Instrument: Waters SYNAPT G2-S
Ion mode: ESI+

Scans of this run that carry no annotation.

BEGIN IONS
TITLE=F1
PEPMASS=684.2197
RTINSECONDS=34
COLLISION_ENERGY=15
207.025 21
221.080 32
266.994 9
266.999 10
281.046 16
341.017 100
342.019 38
343.015 16
355.071 36
356.070 12
429.092 60
430.093 12
431.085 12
684.221 37
END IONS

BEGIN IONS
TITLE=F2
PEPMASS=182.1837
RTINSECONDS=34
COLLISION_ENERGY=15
69.061 25
83.976 11
100.105 73
101.940 33
102.025 19
105.943 16
124.953 14
153.107 19
182.182 100
END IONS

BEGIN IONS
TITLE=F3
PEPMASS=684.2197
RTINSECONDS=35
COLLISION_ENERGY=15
147.059 16
207.026 39
221.079 36
266.994 23
281.048 17
341.016 100
342.017 21
355.065 11
355.073 15
356.071 20
429.092 61
430.089 18
431.089 13
684.219 43
END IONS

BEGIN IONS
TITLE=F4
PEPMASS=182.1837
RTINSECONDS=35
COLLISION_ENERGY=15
83.078 8
98.967 9
102.963 9
140.952 6
143.987 28
165.095 13
182.185 100
END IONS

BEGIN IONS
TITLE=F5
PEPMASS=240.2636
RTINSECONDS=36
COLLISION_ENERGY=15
84.070 2
112.104 2
144.076 5
152.110 3
158.063 2
160.081 7
165.064 3
189.016 3
195.847 4
197.125 3
219.930 2
223.020 8
240.264 100
END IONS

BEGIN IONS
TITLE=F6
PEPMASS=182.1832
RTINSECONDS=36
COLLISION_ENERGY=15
75.942 5
83.079 22
98.966 12
100.106 5
110.090 8
122.015 5
141.911 5
143.911 7
179.059 18
182.185 100
END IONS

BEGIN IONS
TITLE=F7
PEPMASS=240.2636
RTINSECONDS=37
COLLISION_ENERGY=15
69.061 2
84.073 3
112.105 4
137.085 2
158.972 2
159.062 2
190.993 3
191.999 2
207.037 8
209.155 2
213.073 2
214.040 3
223.043 2
240.263 100
END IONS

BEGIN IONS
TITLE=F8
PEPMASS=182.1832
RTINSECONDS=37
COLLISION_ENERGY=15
82.989 35
84.082 43
98.963 85
101.942 52
124.015 44
182.185 100
END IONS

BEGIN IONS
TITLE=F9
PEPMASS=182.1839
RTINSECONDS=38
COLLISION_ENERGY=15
62.886 10
98.967 33
99.972 27
100.103 13
116.027 9
136.831 25
153.104 25
165.958 19
167.064 50
182.183 100
END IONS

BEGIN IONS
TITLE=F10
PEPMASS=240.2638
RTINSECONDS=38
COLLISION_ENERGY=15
58.056 2
87.957 1
140.959 2
142.074 2
165.042 3
185.028 2
192.972 2
199.090 3
201.070 5
240.264 100
END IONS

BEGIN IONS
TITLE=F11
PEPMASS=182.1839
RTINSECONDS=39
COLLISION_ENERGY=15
83.077 20
98.966 12
100.102 15
100.999 8
102.959 8
182.185 100
END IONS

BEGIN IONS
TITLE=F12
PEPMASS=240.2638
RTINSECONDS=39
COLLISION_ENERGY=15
74.074 2
98.966 2
105.065 3
140.120 1
142.056 5
149.006 1
158.090 4
172.107 4
189.071 2
193.976 4
208.025 2
213.031 2
240.265 100
END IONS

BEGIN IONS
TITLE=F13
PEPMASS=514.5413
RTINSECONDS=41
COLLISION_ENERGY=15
91.048 2
212.233 2
226.247 2
240.263 11
240.836 1
241.261 2
241.268 5
415.031 1
422.475 38
423.307 1
423.477 14
424.486 2
473.930 1
514.541 100
END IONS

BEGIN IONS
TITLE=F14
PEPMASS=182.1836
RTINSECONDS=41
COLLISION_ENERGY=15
54.978 26
83.078 53
84.073 13
100.103 20
111.060 24
130.175 20
131.052 13
137.100 24
167.064 23
182.183 100
END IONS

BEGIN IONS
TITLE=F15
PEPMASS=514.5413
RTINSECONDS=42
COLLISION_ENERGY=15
205.940 1
212.233 2
226.247 4
240.264 12
241.266 4
378.908 1
381.776 1
422.476 37
423.476 14
424.399 3
427.439 2
447.259 1
471.688 1
514.543 100
END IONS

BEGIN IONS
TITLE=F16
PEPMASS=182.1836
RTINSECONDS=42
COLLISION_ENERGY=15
100.102 27
122.078 36
125.158 13
126.989 24
141.061 32
182.181 100
182.186 46
END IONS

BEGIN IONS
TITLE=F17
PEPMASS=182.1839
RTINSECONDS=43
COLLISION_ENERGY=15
98.966 12
99.970 7
100.101 5
150.128 9
172.943 18
182.185 100
END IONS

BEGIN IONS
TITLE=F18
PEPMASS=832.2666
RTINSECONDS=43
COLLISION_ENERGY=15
73.039 11
207.026 11
221.078 33
266.995 15
281.048 50
282.049 17
341.017 42
355.069 100
356.070 50
357.070 18
415.042 16
429.091 10
430.096 13
832.269 50
END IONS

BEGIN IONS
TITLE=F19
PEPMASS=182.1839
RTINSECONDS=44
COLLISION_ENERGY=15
83.077 6
84.989 3
100.106 11
142.029 6
168.977 18
182.184 100
END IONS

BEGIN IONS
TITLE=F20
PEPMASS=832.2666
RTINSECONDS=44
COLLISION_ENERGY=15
73.040 10
147.057 10
207.026 12
221.080 36
266.995 16
281.047 40
282.050 10
341.018 20
355.069 100
356.070 31
357.064 10
357.077 10
503.112 10
832.264 42
END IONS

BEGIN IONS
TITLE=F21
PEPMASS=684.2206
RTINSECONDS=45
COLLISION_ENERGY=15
147.059 17
207.026 28
221.079 45
266.994 20
281.050 22
341.018 100
342.016 37
343.015 16
355.071 40
400.987 15
429.092 57
430.091 25
684.213 32
684.228 13
END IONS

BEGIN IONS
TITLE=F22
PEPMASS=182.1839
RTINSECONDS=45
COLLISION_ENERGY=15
65.935 8
74.089 13
82.989 10
91.047 14
98.967 26
100.104 13
101.939 16
109.070 12
129.036 31
149.911 9
154.056 16
154.082 16
182.183 100
END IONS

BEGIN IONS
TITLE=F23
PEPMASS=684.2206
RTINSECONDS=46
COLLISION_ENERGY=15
207.026 26
221.078 53
266.996 20
281.047 32
341.017 100
342.016 30
343.015 15
355.070 34
357.067 16
429.092 59
430.089 23
430.100 14
431.089 18
684.221 41
END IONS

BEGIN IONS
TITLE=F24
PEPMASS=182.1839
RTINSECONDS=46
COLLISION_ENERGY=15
98.966 100
100.107 17
101.941 20
118.991 21
122.076 20
142.025 28
143.029 16
182.183 40
END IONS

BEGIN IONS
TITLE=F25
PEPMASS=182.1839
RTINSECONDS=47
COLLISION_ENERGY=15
71.052 8
100.102 21
101.941 13
101.963 7
124.018 29
141.912 10
152.878 12
153.103 11
182.186 100
END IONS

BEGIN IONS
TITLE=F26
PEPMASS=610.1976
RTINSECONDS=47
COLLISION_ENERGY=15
73.040 15
147.058 16
221.080 44
222.078 10
266.995 57
281.047 52
281.054 16
282.048 10
326.963 15
355.069 100
356.071 41
357.070 30
400.988 19
610.194 41
END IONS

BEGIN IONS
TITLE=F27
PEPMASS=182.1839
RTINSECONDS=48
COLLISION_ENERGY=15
98.967 14
100.105 21
106.054 6
124.018 10
144.026 6
156.073 8
166.138 6
182.185 100
END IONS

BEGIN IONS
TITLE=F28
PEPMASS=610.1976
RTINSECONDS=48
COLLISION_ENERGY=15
73.038 10
147.059 20
221.078 34
222.079 8
266.995 62
281.047 30
282.049 13
285.007 8
326.968 9
355.069 100
356.070 22
357.068 33
400.986 21
610.195 32
END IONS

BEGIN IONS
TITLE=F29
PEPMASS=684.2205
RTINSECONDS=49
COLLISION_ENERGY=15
147.057 20
207.024 15
207.029 18
221.080 38
266.994 22
281.046 16
341.018 100
342.016 28
343.014 24
355.070 48
429.094 60
430.092 16
431.089 19
684.219 47
END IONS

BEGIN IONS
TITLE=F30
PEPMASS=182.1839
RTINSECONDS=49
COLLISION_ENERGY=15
98.914 21
100.105 67
125.013 46
142.028 21
153.104 18
165.059 22
171.934 22
182.180 100
182.187 90
END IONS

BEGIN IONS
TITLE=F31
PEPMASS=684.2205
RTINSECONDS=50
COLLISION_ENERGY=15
73.039 14
147.059 16
207.026 35
221.078 39
223.077 11
266.995 11
281.048 28
341.017 100
342.016 25
355.070 46
400.986 14
429.093 57
430.092 20
684.221 49
END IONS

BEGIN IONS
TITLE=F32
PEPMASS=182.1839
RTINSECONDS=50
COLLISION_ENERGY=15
101.942 8
123.084 6
124.016 4
125.944 5
137.008 16
141.046 8
182.184 100
END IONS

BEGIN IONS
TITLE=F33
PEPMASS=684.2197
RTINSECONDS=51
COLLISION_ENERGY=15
147.058 16
207.027 16
221.079 24
266.992 10
267.000 9
281.048 20
341.018 100
342.018 25
343.017 25
355.072 25
356.070 9
429.089 48
430.093 20
684.220 25
END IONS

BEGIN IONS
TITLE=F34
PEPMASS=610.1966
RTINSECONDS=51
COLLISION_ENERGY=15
73.039 8
147.060 11
221.079 31
266.994 53
267.996 14
281.047 45
282.048 14
355.071 100
356.071 31
400.983 10
400.995 8
401.984 10
489.060 9
610.197 22
END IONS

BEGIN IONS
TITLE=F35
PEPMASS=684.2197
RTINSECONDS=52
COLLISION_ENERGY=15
147.060 23
207.026 27
221.079 34
266.995 28
281.047 21
341.018 100
342.017 16
355.071 43
356.071 14
400.987 18
429.093 48
430.091 18
430.099 16
684.220 31
END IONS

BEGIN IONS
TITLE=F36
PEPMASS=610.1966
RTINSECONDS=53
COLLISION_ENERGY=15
73.039 19
147.057 9
207.024 8
221.079 31
266.995 53
268.996 10
281.047 47
282.048 20
355.070 100
356.071 53
357.067 47
400.983 25
401.988 10
610.199 30
END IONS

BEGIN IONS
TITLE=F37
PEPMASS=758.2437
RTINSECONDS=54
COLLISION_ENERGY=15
147.058 30
207.029 22
221.079 35
281.048 100
282.049 14
283.046 12
326.964 19
341.017 42
355.069 20
415.037 25
429.093 23
503.114 15
504.119 15
758.245 59
END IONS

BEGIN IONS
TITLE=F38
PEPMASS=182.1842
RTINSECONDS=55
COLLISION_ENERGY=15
82.991 7
100.103 15
100.106 4
165.089 6
165.097 10
168.040 15
178.071 13
182.184 100
END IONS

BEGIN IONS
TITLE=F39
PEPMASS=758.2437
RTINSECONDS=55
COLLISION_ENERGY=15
207.027 19
221.079 24
281.047 100
282.049 26
283.042 12
326.965 15
341.018 43
342.020 12
343.010 13
355.067 22
415.040 31
429.091 15
503.112 14
758.240 51
END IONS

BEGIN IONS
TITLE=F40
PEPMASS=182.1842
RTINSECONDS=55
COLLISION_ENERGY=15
86.073 22
98.968 8
100.103 5
182.184 100
END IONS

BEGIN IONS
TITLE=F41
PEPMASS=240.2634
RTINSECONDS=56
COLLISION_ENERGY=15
100.929 3
114.054 3
130.055 3
140.963 4
157.968 2
171.019 2
192.978 7
193.009 3
197.035 2
208.892 3
214.093 3
223.134 3
228.875 5
240.263 100
END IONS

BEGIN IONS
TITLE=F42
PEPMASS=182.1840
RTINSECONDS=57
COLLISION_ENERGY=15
98.089 16
110.063 19
121.841 22
122.858 8
140.042 12
154.059 16
182.183 100
END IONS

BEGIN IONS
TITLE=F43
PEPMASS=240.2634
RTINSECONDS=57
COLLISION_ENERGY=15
72.071 3
133.070 5
140.958 6
140.963 5
143.070 2
190.995 2
198.107 2
202.939 2
225.035 4
240.263 100
END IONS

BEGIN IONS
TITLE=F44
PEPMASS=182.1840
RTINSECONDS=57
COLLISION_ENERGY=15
55.046 7
82.989 10
98.969 21
100.104 6
102.998 16
106.057 10
124.018 12
124.068 6
137.098 39
182.182 100
END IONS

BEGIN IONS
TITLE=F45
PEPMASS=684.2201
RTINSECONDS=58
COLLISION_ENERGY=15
73.039 26
147.057 13
207.028 46
221.078 36
266.992 13
324.983 14
341.017 100
342.017 27
343.016 27
355.069 55
429.091 86
430.093 37
431.094 13
684.224 43
END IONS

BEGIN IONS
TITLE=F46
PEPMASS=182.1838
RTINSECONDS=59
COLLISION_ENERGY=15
58.065 6
82.990 18
83.077 11
100.103 13
151.044 7
152.054 12
182.186 100
END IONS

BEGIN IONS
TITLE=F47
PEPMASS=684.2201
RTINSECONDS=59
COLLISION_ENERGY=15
73.038 23
147.057 16
207.027 48
221.079 48
266.995 40
341.015 100
342.016 37
343.018 18
355.069 57
400.985 21
429.092 64
430.090 42
431.091 21
684.220 39
END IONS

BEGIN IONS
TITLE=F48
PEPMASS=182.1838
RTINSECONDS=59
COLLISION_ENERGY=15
82.989 39
83.079 27
100.107 50
101.108 37
105.976 14
137.140 28
146.155 33
165.058 51
182.186 100
END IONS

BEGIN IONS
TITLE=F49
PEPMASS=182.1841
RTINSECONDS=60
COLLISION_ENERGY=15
83.077 18
98.965 6
100.104 13
101.001 12
101.943 8
124.954 5
126.050 5
151.048 7
182.185 100
END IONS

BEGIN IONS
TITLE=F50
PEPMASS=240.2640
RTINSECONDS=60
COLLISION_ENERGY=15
61.903 1
70.882 1
84.073 2
128.964 2
140.136 1
143.958 3
162.962 3
171.039 2
186.098 2
186.119 1
208.030 3
225.033 2
234.111 2
240.263 100
END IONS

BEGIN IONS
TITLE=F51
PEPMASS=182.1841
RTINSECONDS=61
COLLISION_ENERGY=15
83.080 21
98.968 42
102.958 27
102.963 9
103.946 10
124.018 11
140.982 14
166.126 22
182.183 100
END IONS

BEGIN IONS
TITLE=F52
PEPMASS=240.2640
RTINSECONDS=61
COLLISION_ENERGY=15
84.073 14
112.105 7
121.096 9
130.091 4
158.972 6
190.993 6
196.128 9
226.033 7
228.836 7
238.243 6
240.262 100
END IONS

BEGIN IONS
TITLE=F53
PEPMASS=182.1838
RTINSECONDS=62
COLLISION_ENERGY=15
80.049 13
83.077 11
84.081 15
100.102 10
124.157 9
139.043 18
153.107 19
155.112 11
182.183 100
END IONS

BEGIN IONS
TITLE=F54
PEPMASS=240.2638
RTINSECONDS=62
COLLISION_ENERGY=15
68.042 3
98.968 2
101.943 2
110.075 3
140.963 3
146.103 3
182.186 5
191.997 3
198.059 3
200.094 2
200.988 2
210.174 2
228.013 5
240.265 100
END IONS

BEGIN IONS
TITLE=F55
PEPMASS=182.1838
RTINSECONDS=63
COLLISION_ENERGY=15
79.877 18
82.992 63
82.999 26
83.079 25
85.945 12
98.968 13
100.102 26
135.078 28
140.072 40
141.045 39
152.038 34
175.054 22
182.181 100
END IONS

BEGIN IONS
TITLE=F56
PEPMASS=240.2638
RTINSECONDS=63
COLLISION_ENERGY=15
98.935 2
98.964 4
140.961 4
163.153 2
194.018 2
225.034 8
240.263 100
END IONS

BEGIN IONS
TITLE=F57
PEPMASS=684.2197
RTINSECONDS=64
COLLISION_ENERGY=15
147.059 34
207.027 40
221.079 33
266.995 42
281.050 26
341.016 100
342.016 22
355.069 36
357.068 14
400.987 16
429.091 74
430.094 22
431.084 20
684.221 42
END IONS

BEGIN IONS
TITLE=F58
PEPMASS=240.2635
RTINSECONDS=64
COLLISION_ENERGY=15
84.073 3
99.970 1
115.078 3
120.048 3
145.073 2
152.055 2
179.103 7
182.148 2
199.137 2
211.056 2
213.027 3
228.175 4
228.809 2
240.264 100
END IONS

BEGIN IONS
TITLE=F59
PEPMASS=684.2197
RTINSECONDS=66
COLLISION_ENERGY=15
73.039 11
221.079 31
267.996 11
281.048 16
341.018 100
342.020 24
343.012 18
343.019 11
355.069 38
357.066 14
429.093 69
431.089 13
684.213 25
684.227 22
END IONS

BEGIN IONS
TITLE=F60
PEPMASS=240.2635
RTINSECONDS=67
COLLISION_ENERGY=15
97.094 5
98.968 2
100.103 3
140.962 1
143.895 3
172.056 2
178.995 2
184.103 3
185.032 3
190.995 3
213.032 5
225.047 5
227.195 5
240.264 100
END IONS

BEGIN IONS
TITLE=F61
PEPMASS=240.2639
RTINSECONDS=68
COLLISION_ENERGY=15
84.071 3
85.111 2
98.964 6
98.969 5
145.069 2
158.967 2
158.975 2
166.920 3
169.093 2
180.955 2
182.901 2
213.023 6
231.751 2
240.264 100
END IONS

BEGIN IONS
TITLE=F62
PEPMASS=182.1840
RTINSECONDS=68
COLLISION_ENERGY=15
82.006 5
84.986 7
100.106 5
102.963 5
139.080 3
182.184 100
END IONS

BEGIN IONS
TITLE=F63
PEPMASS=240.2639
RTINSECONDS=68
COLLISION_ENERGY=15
58.059 13
84.072 3
98.967 3
112.093 2
126.046 3
129.960 2
140.962 8
173.104 4
184.073 4
194.952 3
196.947 3
202.045 4
229.179 3
240.264 100
END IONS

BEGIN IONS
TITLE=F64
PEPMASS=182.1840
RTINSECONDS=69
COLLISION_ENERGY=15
77.030 8
82.990 83
83.076 38
83.091 26
96.061 11
100.104 29
102.960 12
117.954 17
142.027 14
182.186 100
END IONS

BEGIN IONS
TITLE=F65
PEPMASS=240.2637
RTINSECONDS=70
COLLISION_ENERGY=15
87.005 2
98.969 2
158.966 3
158.972 2
170.075 3
180.164 3
190.995 8
209.002 2
221.165 2
225.033 2
240.264 100
END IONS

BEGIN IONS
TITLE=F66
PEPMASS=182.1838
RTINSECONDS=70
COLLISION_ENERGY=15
55.048 22
83.079 18
93.048 7
100.104 17
137.099 17
182.182 100
END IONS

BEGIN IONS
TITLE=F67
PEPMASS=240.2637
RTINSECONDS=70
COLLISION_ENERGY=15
98.968 2
116.924 1
129.856 2
147.023 7
159.058 2
168.812 2
189.110 2
190.990 3
201.082 2
204.254 2
213.032 2
225.033 3
225.111 1
240.265 100
END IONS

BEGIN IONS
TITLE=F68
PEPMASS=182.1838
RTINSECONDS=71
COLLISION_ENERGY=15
83.077 14
85.965 6
98.965 22
100.104 7
133.041 10
143.027 8
155.083 6
182.184 100
END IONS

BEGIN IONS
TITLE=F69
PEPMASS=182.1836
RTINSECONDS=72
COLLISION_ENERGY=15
55.048 25
83.078 9
100.103 54
100.106 13
101.944 8
129.137 8
135.973 10
150.070 30
153.060 30
182.185 100
END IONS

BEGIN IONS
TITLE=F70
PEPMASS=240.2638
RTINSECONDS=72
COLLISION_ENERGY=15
72.073 6
84.072 3
86.087 2
95.040 2
102.049 2
118.057 2
140.962 2
142.033 2
160.114 3
163.066 3
196.959 2
213.032 7
238.068 4
240.264 100
END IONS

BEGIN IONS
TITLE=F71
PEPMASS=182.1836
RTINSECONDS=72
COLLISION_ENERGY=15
82.989 16
83.075 25
100.102 21
113.006 24
182.184 100
END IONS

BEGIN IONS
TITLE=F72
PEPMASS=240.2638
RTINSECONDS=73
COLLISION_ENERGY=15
98.966 3
140.958 1
144.996 3
147.030 2
151.112 4
158.974 3
160.971 2
178.131 8
184.027 5
184.212 2
189.016 2
209.022 2
221.158 5
240.264 100
END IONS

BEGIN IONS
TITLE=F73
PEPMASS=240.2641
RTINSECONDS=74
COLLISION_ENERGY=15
68.040 7
98.967 10
112.983 8
127.855 10
158.975 21
160.043 12
183.061 8
184.028 7
190.993 8
191.078 20
214.032 20
226.032 11
230.883 31
240.266 100
END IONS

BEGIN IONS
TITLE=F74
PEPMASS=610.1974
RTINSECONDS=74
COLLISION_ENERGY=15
73.039 7
147.059 9
221.078 51
222.079 20
266.995 69
267.995 17
281.048 47
282.048 17
285.011 6
355.070 100
356.071 35
357.068 25
400.987 27
610.197 13
END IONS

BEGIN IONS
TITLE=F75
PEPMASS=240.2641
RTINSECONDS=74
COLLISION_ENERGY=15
81.048 2
84.072 2
98.966 2
101.939 2
108.057 4
112.102 2
116.922 3
145.082 3
155.055 3
206.090 2
224.195 1
240.264 100
END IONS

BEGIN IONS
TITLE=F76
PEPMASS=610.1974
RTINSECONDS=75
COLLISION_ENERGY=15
147.058 7
221.078 48
266.995 51
267.994 23
281.047 43
282.044 11
283.046 10
355.069 100
356.064 8
356.072 31
357.069 11
400.986 28
610.189 9
610.205 11
END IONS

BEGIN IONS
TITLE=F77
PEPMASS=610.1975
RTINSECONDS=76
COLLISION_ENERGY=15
147.059 15
221.079 22
222.081 9
266.993 34
267.995 18
281.048 27
282.049 9
283.050 8
355.070 100
356.063 11
356.071 26
357.069 15
400.987 8
610.198 18
END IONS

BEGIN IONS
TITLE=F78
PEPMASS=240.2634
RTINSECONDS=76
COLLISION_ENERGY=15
84.071 2
86.087 3
114.096 5
140.961 2
141.140 2
150.808 4
179.953 2
182.062 2
182.180 3
209.028 3
240.264 100
END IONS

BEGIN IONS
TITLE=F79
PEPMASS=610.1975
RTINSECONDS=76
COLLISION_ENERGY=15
147.058 17
207.027 8
221.079 34
266.995 60
267.993 14
281.048 43
282.048 13
326.965 11
355.069 100
356.068 34
356.075 13
357.075 15
400.986 17
610.196 29
END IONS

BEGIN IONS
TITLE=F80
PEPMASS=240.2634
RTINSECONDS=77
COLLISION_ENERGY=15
70.057 3
72.074 2
125.064 2
137.090 5
140.958 6
148.080 4
149.034 2
184.028 4
184.082 2
187.107 4
193.184 3
210.240 2
235.747 7
240.265 100
END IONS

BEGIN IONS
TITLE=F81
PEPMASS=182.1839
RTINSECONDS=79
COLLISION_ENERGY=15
83.077 10
100.106 12
142.029 13
152.052 14
182.181 100
182.186 60
END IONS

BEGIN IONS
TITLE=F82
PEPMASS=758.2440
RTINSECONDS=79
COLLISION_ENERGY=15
73.039 10
147.058 25
207.024 9
221.080 18
281.047 100
282.046 22
326.966 10
341.017 36
342.016 9
355.070 27
417.039 12
429.096 15
503.114 13
758.241 36
END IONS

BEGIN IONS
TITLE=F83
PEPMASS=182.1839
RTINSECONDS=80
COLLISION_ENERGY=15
98.964 18
100.103 26
101.943 9
113.099 23
121.069 13
141.915 19
147.083 16
182.183 100
END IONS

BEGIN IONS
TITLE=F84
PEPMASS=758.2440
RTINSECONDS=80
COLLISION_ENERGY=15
147.058 22
221.082 12
281.048 100
282.045 22
282.052 13
341.017 39
342.019 17
355.072 17
356.069 12
415.042 9
429.095 18
503.112 20
504.114 11
758.244 35
END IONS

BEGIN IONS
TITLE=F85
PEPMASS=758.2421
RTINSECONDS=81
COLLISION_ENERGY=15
147.058 23
207.028 20
221.078 27
281.048 100
282.047 17
324.987 9
326.964 17
341.016 40
342.013 10
355.071 21
415.037 12
429.093 10
503.116 18
758.242 38
END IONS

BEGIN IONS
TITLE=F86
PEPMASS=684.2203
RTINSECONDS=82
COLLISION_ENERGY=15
147.058 26
207.027 32
221.081 36
266.996 30
281.049 25
341.018 100
342.021 22
343.015 20
355.070 39
356.071 20
400.987 23
429.091 78
430.093 49
684.219 50
END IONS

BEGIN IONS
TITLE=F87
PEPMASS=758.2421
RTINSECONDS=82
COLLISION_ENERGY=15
147.059 16
207.027 20
221.078 21
281.048 100
282.049 25
283.044 11
326.963 11
341.017 45
342.018 8
355.069 21
415.038 12
429.093 10
503.115 18
758.240 32
END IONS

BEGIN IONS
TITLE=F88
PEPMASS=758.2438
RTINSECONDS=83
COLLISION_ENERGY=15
73.039 13
147.059 21
207.027 13
221.078 30
266.995 11
281.047 100
282.046 20
282.052 12
326.963 16
341.018 46
355.068 15
415.040 15
503.114 20
758.247 30
END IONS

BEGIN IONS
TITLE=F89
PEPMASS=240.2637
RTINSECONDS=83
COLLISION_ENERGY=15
77.030 2
115.048 2
122.087 2
144.046 4
169.090 2
169.964 3
189.017 3
196.166 1
198.963 2
201.074 4
202.125 3
237.737 2
237.769 1
240.263 100
END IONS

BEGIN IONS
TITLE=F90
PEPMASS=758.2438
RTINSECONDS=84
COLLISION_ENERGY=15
147.057 13
207.027 16
221.078 20
281.047 100
282.049 31
283.044 16
326.965 15
341.017 35
342.016 15
355.067 19
415.040 15
429.092 17
758.236 23
758.249 14
END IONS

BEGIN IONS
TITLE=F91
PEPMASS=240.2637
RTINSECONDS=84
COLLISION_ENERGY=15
98.968 9
140.959 11
141.179 4
153.134 7
154.042 4
157.093 9
158.030 7
158.072 7
180.955 6
185.115 21
208.081 7
225.029 9
238.200 9
240.262 100
END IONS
